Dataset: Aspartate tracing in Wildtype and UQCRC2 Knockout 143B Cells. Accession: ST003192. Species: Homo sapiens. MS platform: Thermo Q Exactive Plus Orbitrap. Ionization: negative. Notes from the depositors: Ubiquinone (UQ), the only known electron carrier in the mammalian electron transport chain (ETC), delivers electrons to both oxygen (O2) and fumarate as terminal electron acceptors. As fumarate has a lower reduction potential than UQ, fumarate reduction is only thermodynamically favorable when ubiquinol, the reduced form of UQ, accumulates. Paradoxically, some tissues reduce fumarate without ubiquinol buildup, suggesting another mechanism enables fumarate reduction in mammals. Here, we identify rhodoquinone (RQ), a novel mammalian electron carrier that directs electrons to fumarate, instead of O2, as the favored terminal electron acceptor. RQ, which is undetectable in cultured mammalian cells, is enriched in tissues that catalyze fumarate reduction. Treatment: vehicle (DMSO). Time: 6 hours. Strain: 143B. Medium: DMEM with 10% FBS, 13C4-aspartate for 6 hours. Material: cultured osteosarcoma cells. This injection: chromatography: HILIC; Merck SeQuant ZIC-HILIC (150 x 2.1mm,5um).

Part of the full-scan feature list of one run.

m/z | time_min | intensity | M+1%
195.102 | 3.58 | 2.9e4 | -
79.956 | 3.58 | 2.4e4 | -
218.103 | 3.60 | 1.1e5 | -
108.044 | 3.60 | 4.9e4 | -
93.030 | 3.60 | 3.4e4 | -
99.080 | 3.60 | 2.8e4 | -
124.050 | 3.60 | 2.7e4 | -
94.992 | 3.60 | 2.4e4 | -
186.157 | 3.62 | 3.1e4 | -
115.002 | 3.62 | 3.0e4 | -
154.094 | 3.62 | 2.6e4 | -
157.115 | 3.65 | 8.9e4 | -
167.978 | 3.65 | 4.2e4 | -
125.899 | 3.65 | 3.3e4 | -
128.070 | 3.65 | 2.8e4 | -
178.086 | 3.65 | 2.5e4 | -
157.186 | 3.65 | 2.3e4 | -
93.044 | 3.67 | 3.2e4 | -
197.081 | 3.67 | 2.3e4 | -
177.091 | 3.70 | 3.8e4 | -
105.018 | 3.70 | 3.5e4 | -
198.113 | 3.70 | 2.7e4 | -
166.086 | 3.70 | 2.4e4 | -
350.017 | 3.70 | 2.3e4 | -
138.055 | 3.72 | 6.3e4 | -
122.060 | 3.72 | 4.8e4 | -
127.014 | 3.72 | 4.2e4 | -
214.189 | 3.72 | 3.9e4 | -
165.091 | 3.72 | 2.3e4 | -
137.034 | 3.75 | 9.5e4 | -
108.020 | 3.75 | 4.6e4 | -
120.044 | 3.75 | 3.6e4 | -
143.914 | 3.75 | 3.5e4 | -
345.126 | 3.75 | 3.1e4 | 19
213.011 | 3.75 | 2.7e4 | -
105.054 | 3.75 | 2.6e4 | -
149.008 | 3.75 | 2.4e4 | -
207.138 | 3.77 | 2.6e4 | -
193.086 | 3.77 | 2.3e4 | -
141.018 | 3.79 | 3.7e4 | -
187.060 | 3.79 | 2.7e4 | -
170.089 | 3.79 | 2.7e4 | -
134.994 | 3.79 | 2.7e4 | -
91.039 | 3.79 | 2.6e4 | -
156.110 | 3.79 | 2.4e4 | -
132.055 | 3.82 | 1.6e5 | -
91.029 | 3.82 | 9.4e4 | -
148.050 | 3.82 | 7.2e4 | -
134.035 | 3.82 | 7.0e4 | -
120.055 | 3.82 | 6.8e4 | -
92.024 | 3.82 | 5.8e4 | -
125.899 | 3.82 | 5.4e4 | -
149.060 | 3.82 | 2.7e4 | -
146.965 | 3.84 | 4.8e4 | -
144.065 | 3.84 | 3.3e4 | -
152.034 | 3.84 | 3.2e4 | -
93.036 | 3.84 | 3.1e4 | -
115.002 | 3.84 | 2.7e4 | -
154.050 | 3.84 | 2.3e4 | -
191.082 | 3.87 | 1.1e5 | -
108.020 | 3.87 | 5.2e4 | -
97.064 | 3.87 | 2.9e4 | -
195.138 | 3.89 | 3.4e4 | -
80.964 | 3.92 | 1.6e5 | -
165.055 | 3.92 | 4.5e4 | -
93.030 | 3.92 | 3.6e4 | -
93.000 | 3.92 | 2.4e4 | -
156.110 | 3.94 | 3.3e4 | -
191.107 | 3.94 | 3.2e4 | -
149.008 | 3.94 | 3.0e4 | -
79.956 | 3.94 | 2.6e4 | -
93.036 | 3.94 | 2.6e4 | -
152.001 | 3.94 | 2.4e4 | -
157.116 | 3.96 | 8.0e4 | -
156.138 | 3.96 | 3.1e4 | -
143.914 | 3.96 | 2.5e4 | -
113.034 | 3.96 | 2.4e4 | -
134.864 | 3.99 | 1.4e5 | -
172.957 | 3.99 | 9.7e4 | -
125.899 | 3.99 | 6.4e4 | -
90.932 | 3.99 | 6.1e4 | -
279.163 | 3.99 | 3.2e4 | -
99.924 | 3.99 | 3.1e4 | -
230.985 | 3.99 | 2.8e4 | -
313.079 | 3.99 | 2.6e4 | -
92.928 | 3.99 | 2.5e4 | -
130.991 | 3.99 | 2.5e4 | -
232.924 | 3.99 | 2.3e4 | -
149.060 | 4.01 | 2.8e4 | -
149.096 | 4.01 | 2.4e4 | -
107.035 | 4.04 | 1.8e5 | -
206.046 | 4.04 | 9.0e4 | -
148.050 | 4.04 | 8.0e4 | -
105.044 | 4.04 | 6.3e4 | -
124.050 | 4.04 | 4.8e4 | -
82.040 | 4.04 | 4.7e4 | -
127.002 | 4.04 | 4.6e4 | -
81.044 | 4.04 | 3.9e4 | -
99.019 | 4.04 | 3.6e4 | -
126.091 | 4.04 | 3.4e4 | -
166.086 | 4.04 | 2.5e4 | -
377.142 | 4.04 | 5.8e4 | -
145.013 | 4.06 | 1.3e5 | -
134.046 | 4.06 | 8.3e4 | -
125.899 | 4.06 | 3.6e4 | -
157.058 | 4.06 | 2.6e4 | -
251.032 | 4.06 | 2.4e4 | -
258.920 | 4.07 | 3.2e4 | -
157.116 | 4.09 | 7.9e4 | -
117.927 | 4.09 | 3.7e4 | -
136.990 | 4.09 | 3.0e4 | -
208.097 | 4.09 | 2.6e4 | -
252.087 | 4.11 | 5.7e4 | 9
143.034 | 4.11 | 4.7e4 | -
114.935 | 4.11 | 4.4e4 | -
272.125 | 4.11 | 3.3e4 | -
118.050 | 4.11 | 3.1e4 | -
116.933 | 4.11 | 2.7e4 | -
223.133 | 4.11 | 2.6e4 | -
154.946 | 4.13 | 4.7e4 | -
108.020 | 4.13 | 4.6e4 | -
355.097 | 4.13 | 4.2e4 | -
179.034 | 4.13 | 2.7e4 | -
88.039 | 4.16 | 1.6e5 | -
192.033 | 4.16 | 1.2e5 | -
139.112 | 4.16 | 2.5e4 | -
201.076 | 4.16 | 2.4e4 | -
79.956 | 4.16 | 2.3e4 | -
130.040 | 4.18 | 6.9e4 | -
177.091 | 4.18 | 3.7e4 | -
186.121 | 4.18 | 2.4e4 | -
162.892 | 4.18 | 2.3e4 | -
149.060 | 4.21 | 2.3e4 | -
108.020 | 4.23 | 3.8e4 | -
144.073 | 4.23 | 3.3e4 | -
139.039 | 4.23 | 2.7e4 | -
96.976 | 4.23 | 2.6e4 | -
220.101 | 4.26 | 1.2e5 | -
236.059 | 4.26 | 6.0e4 | -
125.898 | 4.26 | 3.9e4 | -
179.070 | 4.26 | 3.3e4 | -
143.914 | 4.26 | 2.9e4 | -
105.054 | 4.26 | 2.7e4 | -
157.186 | 4.26 | 2.4e4 | -
140.034 | 4.26 | 2.3e4 | -
157.115 | 4.28 | 8.9e4 | -
114.935 | 4.28 | 5.4e4 | -
126.055 | 4.28 | 4.4e4 | -
173.044 | 4.28 | 2.3e4 | -
201.087 | 4.30 | 6.3e4 | -
184.097 | 4.30 | 2.8e4 | -
186.157 | 4.33 | 2.9e4 | -
117.927 | 4.33 | 2.8e4 | -
166.086 | 4.33 | 2.6e4 | -
429.128 | 4.33 | 2.3e4 | -
157.116 | 4.35 | 8.7e4 | -
108.020 | 4.35 | 5.1e4 | -
241.088 | 4.35 | 3.4e4 | -
110.974 | 4.38 | 1.4e5 | -
91.039 | 4.38 | 3.3e4 | -
177.091 | 4.38 | 3.1e4 | -
74.992 | 4.38 | 3.0e4 | -
131.089 | 4.38 | 2.4e4 | -
209.118 | 4.38 | 2.3e4 | -
156.138 | 4.38 | 2.3e4 | -
218.088 | 4.40 | 7.2e4 | -
125.899 | 4.40 | 5.9e4 | -
157.117 | 4.40 | 5.7e4 | -
104.016 | 4.40 | 3.4e4 | -
218.137 | 4.40 | 3.2e4 | -
119.034 | 4.40 | 3.1e4 | -
72.008 | 4.40 | 3.0e4 | -
164.107 | 4.40 | 2.8e4 | -
103.998 | 4.40 | 2.8e4 | -
163.075 | 4.40 | 2.6e4 | -
109.064 | 4.40 | 2.5e4 | -
108.020 | 4.42 | 4.6e4 | -
240.072 | 4.42 | 3.9e4 | -
282.102 | 4.42 | 3.7e4 | -
274.023 | 4.42 | 3.3e4 | -
134.035 | 4.42 | 3.1e4 | -
187.107 | 4.42 | 3.0e4 | -
319.030 | 4.42 | 2.9e4 | -
493.135 | 4.43 | 4.8e4 | 24
262.067 | 4.45 | 7.3e4 | -
316.080 | 4.45 | 3.8e4 | -
105.033 | 4.45 | 3.6e4 | -
175.024 | 4.45 | 3.3e4 | -
107.035 | 4.47 | 1.4e5 | -
147.084 | 4.47 | 5.2e4 | -
183.065 | 4.47 | 3.2e4 | -
497.152 | 4.47 | 2.3e4 | -
640.278 | 4.48 | 2.8e4 | -
278.041 | 4.48 | 2.3e4 | -
218.120 | 4.50 | 5.9e4 | -
456.235 | 4.50 | 4.8e4 | -
162.957 | 4.50 | 4.2e4 | -
92.024 | 4.50 | 3.8e4 | -
139.039 | 4.50 | 3.3e4 | -
218.074 | 4.50 | 3.2e4 | -
